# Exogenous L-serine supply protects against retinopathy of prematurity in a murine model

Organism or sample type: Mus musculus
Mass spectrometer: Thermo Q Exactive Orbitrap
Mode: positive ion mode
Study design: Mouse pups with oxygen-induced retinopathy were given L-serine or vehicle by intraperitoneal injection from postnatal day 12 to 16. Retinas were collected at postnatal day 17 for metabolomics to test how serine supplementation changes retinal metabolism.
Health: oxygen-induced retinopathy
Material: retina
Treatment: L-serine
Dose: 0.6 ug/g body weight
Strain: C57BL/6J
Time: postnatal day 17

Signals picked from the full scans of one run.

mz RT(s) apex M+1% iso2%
304.157 181 4.3e4 - -
161.132 181 4.2e4 - -
223.132 181 4.1e4 - -
191.142 181 3.6e4 - -
195.137 181 3.2e4 - -
193.122 181 2.9e4 - -
311.184 183 1.3e5 - -
338.141 183 1.2e5 - -
86.097 183 9.5e4 - -
157.260 183 5.5e4 - -
69.893 183 4.9e4 - -
629.049 183 4.9e4 - -
187.153 183 4.8e4 - -
221.153 183 3.5e4 - -
101.060 183 3.2e4 - -
129.070 184 2.2e5 - -
141.010 184 1.9e5 - -
252.077 184 1.7e5 - -
239.034 184 1.6e5 - -
95.086 184 1.5e5 - -
704.576 184 1.5e5 - -
191.043 184 1.5e5 - -
230.210 184 1.3e5 - -
115.054 184 1.3e5 - -
232.136 184 1.3e5 - -
537.099 184 1.2e5 - -
124.990 184 1.1e5 - -
143.085 184 8.8e4 - -
442.336 184 8.2e4 - -
539.097 184 7.6e4 - -
168.080 184 7.6e4 - -
99.000 184 7.6e4 - -
133.997 184 7.5e4 - -
81.070 184 7.4e4 - -
813.613 184 7.4e4 - -
69.894 184 7.1e4 - -
100.647 184 6.8e4 - -
574.788 184 6.4e4 - -
170.096 184 6.3e4 - -
462.157 184 6.1e4 - -
684.043 184 5.8e4 - -
78.359 184 5.7e4 - -
79.042 184 5.5e4 - -
905.833 184 5.3e4 - -
84.683 184 5.1e4 - -
116.062 184 4.9e4 - -
86.158 184 4.8e4 - -
84.520 184 4.8e4 - -
183.077 184 4.6e4 - -
84.682 184 4.6e4 - -
862.629 184 4.4e4 - -
88.458 184 3.8e4 - -
157.169 184 3.6e4 - -
69.895 184 3.3e4 - -
353.836 184 3.2e4 - -
316.178 185 2.3e5 - -
118.065 185 2.2e5 - -
151.030 185 2.1e5 - -
128.062 185 2.1e5 - -
428.372 185 1.9e5 - -
236.083 185 1.8e5 - -
342.172 185 1.6e5 - -
167.007 185 1.4e5 - -
153.069 185 1.3e5 - -
154.077 185 1.3e5 - -
384.294 185 1.2e5 - -
750.541 185 1.2e5 - -
236.222 185 1.2e5 - -
217.106 185 1.1e5 - -
220.081 185 1.0e5 - -
165.163 185 1.0e5 - -
199.168 185 1.0e5 - -
78.358 185 9.3e4 - -
724.526 185 9.3e4 53 -
163.147 185 8.1e4 - -
88.460 185 7.8e4 - -
84.682 185 7.7e4 - -
123.080 185 7.4e4 - -
123.117 185 7.3e4 - -
300.289 185 6.1e4 - -
144.093 185 5.7e4 - -
157.262 185 5.7e4 - -
78.358 185 4.7e4 - -
172.088 185 4.3e4 - -
500.378 185 4.2e4 - -
226.457 185 4.1e4 - -
129.065 185 3.9e4 - -
84.640 185 3.4e4 - -
126.986 185 3.3e4 - -
282.278 185 3.2e4 - -
149.059 187 1.6e5 - -
198.184 187 1.1e5 - -
138.994 187 1.0e5 - -
80.050 187 9.5e4 - -
88.459 187 8.4e4 - -
181.158 187 7.9e4 - -
115.539 187 7.7e4 - -
177.046 187 7.5e4 - -
208.069 187 7.5e4 - -
207.110 187 6.7e4 - -
219.195 187 6.2e4 - -
347.162 187 5.7e4 - -
130.077 187 4.8e4 - -
133.999 187 4.6e4 - -
353.844 187 4.2e4 - -
78.328 187 4.1e4 - -
838.630 187 3.9e4 - -
206.072 189 2.2e5 - -
222.067 189 1.3e5 - -
198.127 189 9.5e4 - -
210.184 189 8.1e4 - -
570.281 189 4.9e4 - -
729.588 189 4.3e4 - -
353.185 189 4.3e4 - -
309.226 190 2.0e5 - -
163.132 190 1.6e5 - -
426.356 190 1.6e5 33 -
213.159 190 6.9e4 - -
314.177 190 6.6e4 - -
201.105 190 5.4e4 - -
259.981 190 5.3e4 - -
158.096 190 4.5e4 - -
155.070 190 4.4e4 - -
221.842 190 3.7e4 - -
89.060 190 3.2e4 - -
207.158 192 1.9e5 - -
308.206 192 1.4e5 - -
398.325 192 1.2e5 - -
291.179 192 1.2e5 - -
448.341 192 1.0e5 - -
254.210 192 8.9e4 - -
424.341 192 8.4e4 - -
173.080 192 8.4e4 - -
234.133 192 8.0e4 - -
201.102 192 6.5e4 - -
467.108 192 6.4e4 - -
225.159 192 5.5e4 - -
255.158 192 5.0e4 - -
107.070 192 4.4e4 - -
260.131 192 4.4e4 - -
718.573 192 4.0e4 - -
502.291 192 3.6e4 - -
374.180 192 3.5e4 - -
364.268 192 3.2e4 - -
261.977 192 2.6e4 - -
446.326 192 2.5e4 - -
202.179 192 2.3e4 - -
128.143 192 2.2e4 - -
140.143 193 2.2e5 - -
553.118 193 2.1e5 - -
526.291 193 1.4e5 33 -
555.115 193 1.1e5 - -
284.027 193 9.5e4 - -
174.148 193 8.1e4 - -
746.604 193 6.3e4 57 -
303.215 193 3.9e4 - -
201.159 193 3.5e4 - -
245.966 193 2.9e4 - -
237.105 194 1.8e5 - -
401.344 194 1.2e5 - -
251.127 194 1.1e5 - -
233.116 194 1.0e5 - -
482.323 194 9.3e4 - -
544.338 194 7.5e4 - -
172.133 194 6.8e4 - -
136.087 194 5.6e4 - -
154.097 194 5.5e4 - -
396.310 194 5.1e4 - -
149.082 194 3.0e4 - -
231.950 194 3.0e4 - -
438.297 194 2.5e4 - -
321.195 195 1.8e5 - -
522.354 195 1.5e5 27 -
207.123 195 1.3e5 - -
204.105 195 9.2e4 - -
251.084 195 6.6e4 - -
394.294 195 6.0e4 - -
520.338 195 4.8e4 - -
276.108 195 3.7e4 - -
137.096 195 2.5e4 - -
183.101 197 2.4e5 - -
293.134 197 2.0e5 - -
152.016 197 1.3e5 - -
374.209 197 1.1e5 - -
211.143 197 8.6e4 - -
262.122 197 7.6e4 - -
454.291 197 6.2e4 - -
165.090 197 4.6e4 - -
211.132 197 3.2e4 - -
791.539 197 3.0e4 - -
298.346 197 2.8e4 - -
347.242 197 2.5e4 - -
115.075 197 2.4e4 - -
142.122 198 3.2e4 - -
368.278 199 1.5e5 - -
153.090 199 4.6e4 - -
154.122 199 4.0e4 - -
248.131 199 3.8e4 - -
85.076 201 1.6e5 - -
223.051 201 1.4e5 - -
149.117 201 1.1e5 - -
75.056 201 7.6e4 - -
468.307 201 7.0e4 - -
128.107 201 6.0e4 - -
416.336 201 5.8e4 - -
87.056 201 5.3e4 - -
225.048 201 5.2e4 - -
366.263 201 5.0e4 - -
128.082 201 5.0e4 - -
151.097 201 4.9e4 - -
185.128 201 4.5e4 - -
87.044 201 4.3e4 - -
122.096 201 4.2e4 - -
102.092 201 4.2e4 - -
123.066 201 4.1e4 - -
141.077 201 3.7e4 - -
168.113 201 3.1e4 - -
149.013 201 2.8e4 - -
774.599 201 2.4e4 - -
303.173 202 2.4e5 - -
233.004 202 2.2e5 - -
103.955 202 2.1e5 - -
342.263 202 1.9e5 - -
388.304 202 1.0e5 - -
222.107 202 8.5e4 - -
423.045 202 5.0e4 - -
147.055 202 4.8e4 - -
151.122 202 4.5e4 - -
270.314 202 4.3e4 - -
158.117 202 3.7e4 - -
109.065 202 3.1e4 - -
155.106 202 3.0e4 - -
135.080 202 3.0e4 - -
99.081 202 2.6e4 - -
198.185 203 2.4e5 - -
341.040 203 1.8e5 - -
314.231 203 1.8e5 - -
255.025 203 1.7e5 - -
408.168 203 1.5e5 - -
230.174 203 1.4e5 - -
383.014 203 1.3e5 - -
177.054 203 1.3e5 - -
190.089 203 1.2e5 - -
553.118 203 1.2e5 - -
220.088 203 1.1e5 - -
343.038 203 9.1e4 - -
214.179 203 8.1e4 - -
208.169 203 7.6e4 - -
289.247 203 7.5e4 - -
117.091 203 7.4e4 - -
181.158 203 6.9e4 - -
384.273 203 6.6e4 - -
473.102 203 6.3e4 - -
124.112 203 5.6e4 - -
197.128 203 5.4e4 - -
117.066 203 5.3e4 - -
249.024 203 5.2e4 - -
156.076 203 5.1e4 - -
256.299 203 5.0e4 - -
195.137 203 4.6e4 - -
288.125 203 4.5e4 - -
134.006 203 4.4e4 - -
102.066 203 4.3e4 - -
170.092 203 3.9e4 - -
195.087 203 3.8e4 - -
89.071 203 3.8e4 - -
304.915 203 3.7e4 - -
213.148 203 3.6e4 - -
184.169 203 3.5e4 - -
97.065 203 3.0e4 - -
167.092 203 2.8e4 - -
135.116 203 2.6e4 - -
221.842 203 2.4e4 - -
72.045 203 2.4e4 - -
775.544 203 2.2e4 - -
188.037 205 1.6e5 - -
360.273 205 1.3e5 - -
147.010 205 1.0e5 - -
167.106 205 9.3e4 - -
275.141 205 9.1e4 - -
145.013 205 6.8e4 - -
358.258 205 6.5e4 - -
253.099 205 4.5e4 - -
274.110 205 4.2e4 - -
476.305 205 4.2e4 - -
270.115 205 3.6e4 - -
166.020 205 2.8e4 - -
190.057 205 2.6e4 - -
115.087 205 2.6e4 - -
133.997 205 2.2e4 - -
175.032 205 2.2e4 - -
111.092 206 2.1e5 - -
105.954 206 1.3e5 - -
388.253 206 7.2e4 - -
221.897 206 7.2e4 - -
432.279 206 5.7e4 - -
146.948 206 4.3e4 - -
117.105 206 4.1e4 - -
415.775 206 3.6e4 - -
259.020 206 3.4e4 - -
315.299 206 3.3e4 - -
151.032 206 2.9e4 - -
236.909 206 2.7e4 - -
147.977 206 2.7e4 - -
125.096 206 2.5e4 - -
288.216 207 2.4e5 19 -
731.604 207 2.1e5 43 -
121.966 207 2.0e5 - -
176.073 207 2.0e5 11 -
194.885 207 1.8e5 - -
326.843 207 1.7e5 - -
192.887 207 1.7e5 - -
120.011 207 1.4e5 - -
266.104 207 1.1e5 - -
130.966 207 9.4e4 - -
123.964 207 9.3e4 - -
219.899 207 8.5e4 - -
777.560 207 7.3e4 - -
145.979 207 5.6e4 - -
413.777 207 5.6e4 - -
132.964 207 5.5e4 - -
212.896 207 4.3e4 - -
196.884 207 4.0e4 - -
210.898 207 3.8e4 - -
140.107 207 3.0e4 - -
862.628 207 2.3e4 - -
768.551 209 2.0e5 57 -
205.041 209 6.0e4 - -
306.093 209 4.2e4 - -
147.012 209 3.1e4 - -
312.361 209 3.0e4 - -
222.067 209 2.8e4 - -
353.935 209 2.4e4 - -
166.086 209 2.3e4 - -
145.014 210 7.5e4 - -
144.951 210 5.9e4 - -
197.053 210 4.4e4 - -
134.071 210 2.6e4 - -
195.056 211 1.3e5 - -
130.086 211 1.1e5 - -
332.242 211 8.3e4 - -
359.099 211 3.5e4 - -
359.873 211 3.0e4 - -
532.438 211 2.7e4 - -
344.227 213 8.9e4 - -
198.148 213 4.0e4 - -
168.992 213 3.5e4 - -
103.076 213 3.5e4 - -
770.559 213 3.1e4 - -
199.107 213 2.9e4 - -
156.138 214 9.8e4 - -
357.102 214 8.5e4 - -
115.095 214 5.7e4 - -
791.623 214 5.5e4 - -
167.953 214 4.3e4 - -
217.154 214 4.3e4 - -
327.200 214 4.0e4 - -
116.071 214 3.3e4 - -
838.559 214 2.5e4 - -
813.546 214 2.2e4 - -
313.272 214 2.2e4 - -
172.096 215 5.9e4 - -
229.914 215 4.9e4 - -
274.935 215 3.5e4 - -
135.013 215 3.1e4 - -
332.963 216 8.6e4 - -
168.032 216 5.5e4 - -
268.103 216 2.7e4 - -
168.992 218 7.0e4 - -
183.988 218 6.0e4 - -
265.157 218 4.4e4 - -
179.127 218 3.0e4 - -
204.122 218 2.9e4 - -
133.076 218 2.5e4 - -
231.912 218 2.3e4 - -
135.993 219 1.8e5 7 -
136.050 219 1.4e5 9 -
776.556 219 1.2e5 - -
764.605 219 8.8e4 - -
752.557 219 7.8e4 - -
120.081 219 4.3e4 - -
138.028 219 3.8e4 - -
400.894 219 3.3e4 - -
399.902 219 3.0e4 - -
109.011 221 6.6e4 - -
207.004 221 3.2e4 - -
814.685 221 3.1e4 - -
192.122 222 2.3e5 11 -
183.004 222 6.4e4 - -
144.138 222 2.1e4 - -
238.969 224 2.4e5 11 40
331.948 224 1.9e5 - -
476.899 224 1.6e5 17 63
332.956 224 1.5e5 15 45
137.021 224 1.2e5 - -
283.174 224 1.1e5 16 -
300.201 224 9.9e4 17 -
197.988 224 8.7e4 - -
662.570 224 8.3e4 49 -
814.630 224 6.7e4 - -
